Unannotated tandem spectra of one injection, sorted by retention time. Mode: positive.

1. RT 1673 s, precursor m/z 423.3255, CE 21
strong (>30%): 423.3256
weak (<5%): 82.9964 326.2814 394.2180 307.1797 233.1885 50.9124

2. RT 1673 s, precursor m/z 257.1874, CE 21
strong (>30%): 257.1876
medium (5-30%): 203.0851 195.0126
weak (<5%): 63.9014 102.0419 219.0025

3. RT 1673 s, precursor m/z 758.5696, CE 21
strong (>30%): 299.0618 758.5676 184.0735 359.0280 415.0372 429.0886 281.0508 355.0709 503.1080 149.0447
medium (5-30%): 341.0179 225.0428 221.0842 239.0948

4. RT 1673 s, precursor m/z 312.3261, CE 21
strong (>30%): 312.3267
medium (5-30%): 200.1585 140.9827 104.9659 164.8102 247.1048 310.3750

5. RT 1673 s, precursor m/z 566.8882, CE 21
strong (>30%): 448.2265 146.1164 307.2590 158.9639 85.0128 408.0166 65.9370 303.9156

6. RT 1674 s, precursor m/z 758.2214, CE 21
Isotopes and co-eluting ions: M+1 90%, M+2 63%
strong (>30%): 758.2212
medium (5-30%): 299.0619 415.0361 355.0713 429.0893 281.0516 359.0287 503.1074 341.0176 184.0731 149.0448 221.0838 239.0951
weak (<5%): 225.0429

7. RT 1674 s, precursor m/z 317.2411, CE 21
strong (>30%): 102.1276
medium (5-30%): 149.3719 50.6833 233.6489 65.9710

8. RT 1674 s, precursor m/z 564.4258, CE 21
strong (>30%): 547.3326 102.1276 263.7349 148.0736 181.8193 221.9106 63.9877 553.8173 133.0861

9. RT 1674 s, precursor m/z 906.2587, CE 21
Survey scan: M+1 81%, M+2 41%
strong (>30%): 906.2626 355.0693
medium (5-30%): 288.7171 429.0883 830.3716 390.2640 159.0771 484.2303 685.1475 298.7336 205.8327 342.0002 403.4360

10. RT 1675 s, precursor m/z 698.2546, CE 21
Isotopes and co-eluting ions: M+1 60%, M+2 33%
strong (>30%): 203.0855 698.2545 369.1215 295.1039 221.0844
medium (5-30%): 149.0448 239.0950 281.0502 384.3742 624.9637 635.5246 144.9982

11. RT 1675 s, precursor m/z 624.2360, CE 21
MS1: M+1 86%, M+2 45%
strong (>30%): 624.2355 239.0947 221.0847 346.3251 210.2124
medium (5-30%): 106.9593 282.9757

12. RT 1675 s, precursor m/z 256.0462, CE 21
strong (>30%): 256.0458 194.0092
medium (5-30%): 88.0757

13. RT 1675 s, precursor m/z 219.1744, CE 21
strong (>30%): 219.1743
medium (5-30%): 203.0858
weak (<5%): 74.0407 74.0369

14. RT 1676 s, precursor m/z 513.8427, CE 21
strong (>30%): 429.8789 227.2693 240.2728 121.0871

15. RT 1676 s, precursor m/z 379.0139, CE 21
strong (>30%): 308.7491 373.7668 126.0502 271.1435

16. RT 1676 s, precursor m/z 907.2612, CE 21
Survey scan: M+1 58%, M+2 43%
strong (>30%): 258.2104 281.3007 191.2003 721.0156 719.5709 295.2172 176.8785 199.8565

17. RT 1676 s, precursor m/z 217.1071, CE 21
strong (>30%): 217.1069
medium (5-30%): 155.0701 173.0808 199.1883 80.9478 149.8415
weak (<5%): 72.8889

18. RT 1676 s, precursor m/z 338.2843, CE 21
strong (>30%): 338.2850
medium (5-30%): 256.2628 321.3153 303.3055
weak (<5%): 83.0855 195.1300 263.0615 263.0436

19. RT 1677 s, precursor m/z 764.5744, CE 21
strong (>30%): 102.1276
medium (5-30%): 764.5720 417.1588 635.7565 137.1243 170.9776 159.9419

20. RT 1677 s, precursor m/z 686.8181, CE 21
strong (>30%): 431.0863 357.0685 73.0470 355.0680 360.0276 429.0893 359.0279 361.0247 233.8198 359.2376 430.0880 539.6741 550.8466 101.0590

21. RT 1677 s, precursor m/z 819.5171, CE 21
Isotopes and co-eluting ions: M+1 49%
strong (>30%): 751.8918 132.9537 377.7278 142.8502 221.0876 189.1602 805.6373 236.9190 524.8497 326.4059

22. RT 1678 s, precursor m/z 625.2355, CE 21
strong (>30%): 625.2387 213.9315 221.0835 88.1223 241.1828 239.2588 196.0958 200.7960 127.1254 86.8707

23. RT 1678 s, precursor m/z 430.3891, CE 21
strong (>30%): 158.9640
medium (5-30%): 294.8787 360.0255 430.3909 263.2037 344.1069 76.9637

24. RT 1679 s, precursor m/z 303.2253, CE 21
strong (>30%): 102.1278
medium (5-30%): 104.3692 89.2584 90.4232 131.3819 187.0711 207.9805 101.3155 85.4425

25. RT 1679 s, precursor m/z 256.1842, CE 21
strong (>30%): 256.1840
medium (5-30%): 194.0091
weak (<5%): 88.0756

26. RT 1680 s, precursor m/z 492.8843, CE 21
strong (>30%): 102.1277
medium (5-30%): 158.9640
weak (<5%): 103.1312 85.1012

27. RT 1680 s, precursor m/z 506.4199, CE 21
strong (>30%): 203.0857 327.1053 319.1198 113.9486 472.9255 71.0715 88.1121 72.0582

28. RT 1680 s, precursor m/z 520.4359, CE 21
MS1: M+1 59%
strong (>30%): 202.0776
medium (5-30%): 102.1279 203.0830 67.9614 112.0338 290.9391 251.7762 223.9489 77.9542

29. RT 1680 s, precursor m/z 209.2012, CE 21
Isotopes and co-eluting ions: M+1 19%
strong (>30%): 209.2011
weak (<5%): 149.0233 125.9743 58.8921 104.0272

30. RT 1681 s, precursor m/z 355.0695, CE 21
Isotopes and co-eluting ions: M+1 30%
strong (>30%): 355.0701 203.0860
medium (5-30%): 73.0468 71.9134 307.3668

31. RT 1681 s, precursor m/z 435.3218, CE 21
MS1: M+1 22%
strong (>30%): 129.9530 292.2714 120.1581 379.8301

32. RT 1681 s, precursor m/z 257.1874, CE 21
strong (>30%): 257.1877
medium (5-30%): 195.0128 127.1720

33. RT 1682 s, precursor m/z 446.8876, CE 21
strong (>30%): 149.0236 249.8649 100.9144 128.0316 173.1947 76.9752

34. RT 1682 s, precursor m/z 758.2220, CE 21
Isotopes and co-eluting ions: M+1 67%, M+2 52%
strong (>30%): 758.2216
medium (5-30%): 299.0618 359.0286 281.0507 355.0693 203.0853 415.0370 429.0883 149.0450 503.1051 221.0843 341.0187 239.0952
weak (<5%): 225.0430

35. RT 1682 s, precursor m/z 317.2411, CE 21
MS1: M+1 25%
strong (>30%): 102.1277
medium (5-30%): 77.0388 65.0935

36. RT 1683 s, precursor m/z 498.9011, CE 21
strong (>30%): 138.0672 53.0244 226.8913 419.4962 116.9022 185.0036 243.1540

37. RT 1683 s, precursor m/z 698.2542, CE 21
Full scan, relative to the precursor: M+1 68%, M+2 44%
strong (>30%): 698.2553 221.0848 295.1037 369.1212
medium (5-30%): 239.0947 202.0897 225.0426 319.1930 687.2349 524.9567 462.6553 429.8239 114.1012

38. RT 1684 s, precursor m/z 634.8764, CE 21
strong (>30%): 498.8368 362.8679 377.3137 378.4164 365.1761 71.9410 618.9601 120.9958 77.9256

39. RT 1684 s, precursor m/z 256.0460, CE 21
strong (>30%): 256.0458 194.0092
medium (5-30%): 194.8567
weak (<5%): 95.8615

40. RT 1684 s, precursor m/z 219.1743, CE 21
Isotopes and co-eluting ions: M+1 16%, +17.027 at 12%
strong (>30%): 219.1744
medium (5-30%): 74.9624
weak (<5%): 72.9157 103.1374 57.0227

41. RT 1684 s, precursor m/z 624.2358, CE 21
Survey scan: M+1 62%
strong (>30%): 624.2355 295.1038 221.0840 225.0428 582.0414 353.2459 134.0787
medium (5-30%): 162.0198 422.0411 293.2890

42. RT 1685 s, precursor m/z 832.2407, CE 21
strong (>30%): 832.2402 355.0703 203.0855
medium (5-30%): 299.0617 281.0511 415.0373 239.0947 149.0450 221.0840 429.0891 359.0276 719.2465 140.1168 641.2866

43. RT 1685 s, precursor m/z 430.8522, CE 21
strong (>30%): 158.9639 202.0776
medium (5-30%): 430.8541 98.9842 164.9204 114.0505 200.8918 53.9650 370.7187

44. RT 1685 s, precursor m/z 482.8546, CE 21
strong (>30%): 202.0777
medium (5-30%): 80.9480 482.8571 319.9580 370.6620 382.2110

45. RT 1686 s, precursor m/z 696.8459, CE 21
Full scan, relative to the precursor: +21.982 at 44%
strong (>30%): 202.0777 158.9639
medium (5-30%): 696.8419 264.2000 424.8954 203.0849 615.3918 191.8668 138.0677 280.9455 202.7873

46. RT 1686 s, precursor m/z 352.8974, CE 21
strong (>30%): 202.0777
medium (5-30%): 80.9479 352.8946 203.0822 153.8844 70.0515 63.9011

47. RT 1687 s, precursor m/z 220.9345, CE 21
strong (>30%): 202.0772 90.9767 203.0857 220.9344
medium (5-30%): 90.0482 150.0388 87.9511

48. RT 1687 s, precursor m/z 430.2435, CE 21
strong (>30%): 430.2421 202.0777 158.9641
medium (5-30%): 165.9933 272.7440 77.9551 72.0434 299.0189 127.1076 203.0845

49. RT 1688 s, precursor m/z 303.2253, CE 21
strong (>30%): 202.0776 102.1278
medium (5-30%): 203.0831 145.1763 75.0738

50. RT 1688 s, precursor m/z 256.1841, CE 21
strong (>30%): 256.1842
medium (5-30%): 194.0093
weak (<5%): 125.1068 67.9449 86.0367 214.8575 160.1837

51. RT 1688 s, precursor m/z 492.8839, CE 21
strong (>30%): 102.1277
medium (5-30%): 158.9642 103.1313
weak (<5%): 85.1013 492.8843

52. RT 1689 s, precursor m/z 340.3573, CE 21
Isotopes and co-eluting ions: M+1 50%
strong (>30%): 340.3580
medium (5-30%): 257.4351 114.6997 70.5691 90.8347 159.9126 62.2120

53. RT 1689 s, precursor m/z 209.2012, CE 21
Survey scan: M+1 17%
strong (>30%): 209.2012
weak (<5%): 149.0232 205.1752 72.9810

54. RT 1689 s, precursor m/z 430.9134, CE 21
strong (>30%): 158.9642
medium (5-30%): 64.9774 98.9841 329.3203 73.0312 294.8784 260.0352

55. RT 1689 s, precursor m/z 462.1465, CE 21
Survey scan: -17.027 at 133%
strong (>30%): 90.7903 365.6068 70.2498 407.7664 321.4643 58.6560 103.8552 73.8114

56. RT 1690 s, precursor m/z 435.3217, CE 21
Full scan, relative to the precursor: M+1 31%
strong (>30%): 81.9208 431.8427 361.3524 54.9346 98.0296 142.8587 149.9617

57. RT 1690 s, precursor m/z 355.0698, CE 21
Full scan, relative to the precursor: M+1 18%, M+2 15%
strong (>30%): 355.0695
medium (5-30%): 73.0467 206.7679 242.2886 237.8037 262.9754 177.2039

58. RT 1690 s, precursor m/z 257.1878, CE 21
strong (>30%): 257.1875
medium (5-30%): 195.0128 132.9167 56.9389 184.8931

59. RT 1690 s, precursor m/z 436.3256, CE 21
strong (>30%): 164.9209 133.8904 424.9702 134.9723 111.0874 433.0512

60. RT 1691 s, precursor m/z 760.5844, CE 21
strong (>30%): 299.0621 301.0604 359.0294 431.0862 281.0513 239.0950 300.0620 505.1060 361.0276 360.0292 149.0450 417.0356 429.0877
medium (5-30%): 355.0711

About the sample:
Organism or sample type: Homo sapiens; human cytomegalovirus
Acquired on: Thermo Orbitrap Exploris 240
Study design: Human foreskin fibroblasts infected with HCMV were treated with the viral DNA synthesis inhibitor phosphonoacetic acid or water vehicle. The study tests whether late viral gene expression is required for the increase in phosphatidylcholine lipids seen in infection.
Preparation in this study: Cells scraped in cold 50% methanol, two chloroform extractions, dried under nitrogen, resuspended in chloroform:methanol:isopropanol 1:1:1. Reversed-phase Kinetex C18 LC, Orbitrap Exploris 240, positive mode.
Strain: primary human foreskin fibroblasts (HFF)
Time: 72 hours post infection
Material: cultured primary fibroblast cells
Dose: 100 ug/mL
Method: positive mode, reversed phase C18
Treatment: HCMV infection with phosphonoacetic acid
Project: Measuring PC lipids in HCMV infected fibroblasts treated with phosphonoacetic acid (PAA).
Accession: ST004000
